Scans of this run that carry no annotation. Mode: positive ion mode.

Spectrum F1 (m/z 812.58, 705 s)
| Peak m/z | Int. |
| :-: | :-: |
| 134.10 | 1248 |
| 150.13 | 10000 |
| 151.13 | 3450 |
| 226.96 | 2356 |
| 265.97 | 912 |
| 362.93 | 1277 |
| 430.92 | 1346 |
| 441.30 | 1459 |
| 472.90 | 1431 |
| 498.91 | 1515 |
| 540.89 | 1837 |
| 608.88 | 1052 |
| 619.53 | 828 |
| 734.29 | 814 |

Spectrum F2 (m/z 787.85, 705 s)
| Peak m/z | Int. |
| :-: | :-: |
| 122.10 | 2472 |
| 184.07 | 4429 |
| 200.96 | 1992 |
| 226.95 | 10000 |
| 242.94 | 2177 |
| 243.94 | 4060 |
| 378.93 | 3579 |
| 420.88 | 3838 |
| 430.93 | 3062 |
| 448.04 | 2103 |
| 450.92 | 2214 |
| 514.90 | 2177 |
| 558.82 | 2251 |
| 648.56 | 2103 |

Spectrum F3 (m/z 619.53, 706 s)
| Peak m/z | Int. |
| :-: | :-: |
| 107.97 | 2988 |
| 135.00 | 2822 |
| 158.97 | 3030 |
| 197.98 | 2822 |
| 200.96 | 3611 |
| 226.96 | 4192 |
| 239.96 | 3154 |
| 270.99 | 2739 |
| 313.27 | 4607 |
| 336.92 | 5684 |
| 524.83 | 2739 |
| 601.53 | 2698 |
| 617.46 | 3652 |
| 619.53 | 10000 |

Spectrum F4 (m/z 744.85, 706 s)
| Peak m/z | Int. |
| :-: | :-: |
| 90.98 | 2277 |
| 200.95 | 4141 |
| 202.96 | 2462 |
| 217.13 | 2313 |
| 226.95 | 9590 |
| 265.96 | 8096 |
| 270.98 | 6304 |
| 281.11 | 2126 |
| 336.93 | 10000 |
| 337.00 | 1940 |
| 362.93 | 2052 |
| 364.94 | 2201 |
| 404.92 | 3806 |
| 415.27 | 1978 |

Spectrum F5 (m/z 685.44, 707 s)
| Peak m/z | Int. |
| :-: | :-: |
| 129.99 | 1182 |
| 158.97 | 2068 |
| 226.95 | 2522 |
| 241.01 | 1273 |
| 265.97 | 2228 |
| 267.96 | 1159 |
| 281.05 | 1182 |
| 353.27 | 1273 |
| 435.91 | 2637 |
| 462.91 | 2522 |
| 619.53 | 10000 |
| 620.53 | 4204 |
| 621.56 | 1864 |
| 685.44 | 7798 |

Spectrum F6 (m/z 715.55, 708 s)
| Peak m/z | Int. |
| :-: | :-: |
| 200.95 | 5015 |
| 200.96 | 1914 |
| 200.97 | 2805 |
| 202.99 | 1980 |
| 226.95 | 2773 |
| 265.97 | 2046 |
| 310.92 | 1881 |
| 311.01 | 1947 |
| 323.18 | 2046 |
| 362.94 | 2112 |
| 420.87 | 1947 |
| 430.93 | 2542 |
| 469.86 | 2112 |
| 647.57 | 10000 |

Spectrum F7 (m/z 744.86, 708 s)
| Peak m/z | Int. |
| :-: | :-: |
| 158.97 | 2734 |
| 200.95 | 2622 |
| 226.96 | 8013 |
| 265.96 | 7676 |
| 336.93 | 9663 |
| 401.95 | 4531 |
| 402.92 | 2472 |
| 404.92 | 10000 |
| 404.95 | 2698 |
| 430.92 | 5430 |
| 470.93 | 3035 |
| 472.91 | 6406 |
| 540.89 | 3633 |
| 744.84 | 3333 |

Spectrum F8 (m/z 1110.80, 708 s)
| Peak m/z | Int. |
| :-: | :-: |
| 226.96 | 6855 |
| 315.14 | 3147 |
| 498.91 | 4270 |
| 499.27 | 3428 |
| 566.91 | 4438 |
| 601.27 | 3203 |
| 634.87 | 4158 |
| 635.87 | 3428 |
| 657.56 | 3203 |
| 702.86 | 3765 |
| 704.88 | 3765 |
| 756.27 | 3372 |
| 770.87 | 10000 |
| 838.84 | 5674 |

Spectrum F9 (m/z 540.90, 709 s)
| Peak m/z | Int. |
| :-: | :-: |
| 100.08 | 1709 |
| 129.99 | 4836 |
| 135.00 | 10000 |
| 158.97 | 2510 |
| 200.95 | 7998 |
| 207.10 | 2328 |
| 226.96 | 2000 |
| 265.97 | 1709 |
| 268.27 | 1709 |
| 268.94 | 1746 |
| 407.19 | 1782 |
| 481.24 | 1782 |
| 520.60 | 1782 |
| 541.13 | 2218 |

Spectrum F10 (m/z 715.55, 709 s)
| Peak m/z | Int. |
| :-: | :-: |
| 158.97 | 1892 |
| 200.95 | 2664 |
| 226.95 | 1401 |
| 243.95 | 1565 |
| 305.97 | 1401 |
| 310.92 | 2150 |
| 322.21 | 1682 |
| 383.19 | 1472 |
| 434.91 | 1355 |
| 447.11 | 1682 |
| 570.86 | 1426 |
| 647.56 | 10000 |
| 648.56 | 2383 |
| 649.58 | 3179 |

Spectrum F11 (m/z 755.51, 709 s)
| Peak m/z | Int. |
| :-: | :-: |
| 129.99 | 3333 |
| 158.97 | 1827 |
| 184.08 | 2340 |
| 200.96 | 3013 |
| 226.96 | 10000 |
| 266.97 | 1859 |
| 353.89 | 1891 |
| 362.94 | 2212 |
| 619.53 | 5098 |
| 620.54 | 3462 |
| 621.54 | 3108 |
| 685.44 | 2693 |
| 711.38 | 1891 |
| 712.40 | 2468 |

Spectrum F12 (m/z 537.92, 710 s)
| Peak m/z | Int. |
| :-: | :-: |
| 129.99 | 2489 |
| 163.08 | 2969 |
| 197.98 | 6421 |
| 200.95 | 6943 |
| 226.95 | 10000 |
| 265.96 | 8560 |
| 266.97 | 4324 |
| 284.26 | 2271 |
| 336.93 | 8164 |
| 343.15 | 2227 |
| 404.92 | 3887 |
| 430.90 | 2969 |
| 434.91 | 2532 |
| 520.50 | 2271 |

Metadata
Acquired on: maXis
Run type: blank
Dataset: CF sinusitis samples
Repository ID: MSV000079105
